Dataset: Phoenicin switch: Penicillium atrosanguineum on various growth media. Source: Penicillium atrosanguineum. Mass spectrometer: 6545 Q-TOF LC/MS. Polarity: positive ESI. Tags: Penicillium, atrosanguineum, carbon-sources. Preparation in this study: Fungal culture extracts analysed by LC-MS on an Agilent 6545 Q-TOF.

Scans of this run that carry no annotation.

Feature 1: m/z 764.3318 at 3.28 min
Intense | 307.1261 480.1937
Moderate | 285.1444 591.2590 764.3300
Faint | 153.0649 195.0744 225.1211 419.1754 592.2715

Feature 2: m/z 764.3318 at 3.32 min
Intense | 307.1263 480.1940
Moderate | 136.0359 591.2638 764.3264
Faint | 195.0716 195.1150 290.1218 462.1789 481.1953

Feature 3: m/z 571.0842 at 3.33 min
Intense | 257.0429 297.0380
Moderate | 189.0175 200.0951 225.0420 258.0412 261.0059 269.0329 316.9955 347.0435

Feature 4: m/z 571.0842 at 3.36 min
Intense | 70.0636 117.0674 216.1162 225.0420 297.0380
Moderate | 69.0341 113.0599 199.0985 235.1281 469.0706

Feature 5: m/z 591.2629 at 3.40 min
Intense | 307.1261
Moderate | 69.0316 108.0429 136.0360 197.1279 207.1121 225.1248 279.0902 290.1214 591.2616

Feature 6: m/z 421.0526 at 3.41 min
Intense | 421.0491
Moderate | 363.0082 393.0533
Faint | 179.0320 204.0256 223.1434 309.0465 326.9865 346.0301 403.0367

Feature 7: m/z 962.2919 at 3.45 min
Intense | 962.2885
Moderate | 375.0502 667.0893 832.2224
Faint | 264.9609 304.0122 334.0298 570.0807 678.1680 944.2774

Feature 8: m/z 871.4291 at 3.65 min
Intense | 285.1440 569.2842 587.2911 759.3767 871.4226
Moderate | 457.2222 475.2358 853.4200
Faint | 303.1570 867.1100

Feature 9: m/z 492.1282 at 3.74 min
Intense | 136.0761 329.0616 492.1292
Moderate | 303.0789 342.0899 474.1335
Faint | 363.1060 465.4993 483.1416 489.2917

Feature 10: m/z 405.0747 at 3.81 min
Intense | 246.0577
Moderate | 69.0324 162.0361 206.0246 213.0795 218.0618 232.0420 241.0741 258.0587 274.0523

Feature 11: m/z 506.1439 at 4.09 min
Intense | 150.0909
Moderate | 107.0490 328.1185
Faint | 119.0483 148.0741 232.0974 234.1115 279.0629 301.0689 338.0976

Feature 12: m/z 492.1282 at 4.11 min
Intense | 136.0759
Moderate | 329.0649 342.0969
Faint | 91.0538 119.0483 162.0541 213.1034 301.0712 343.0812 368.0768
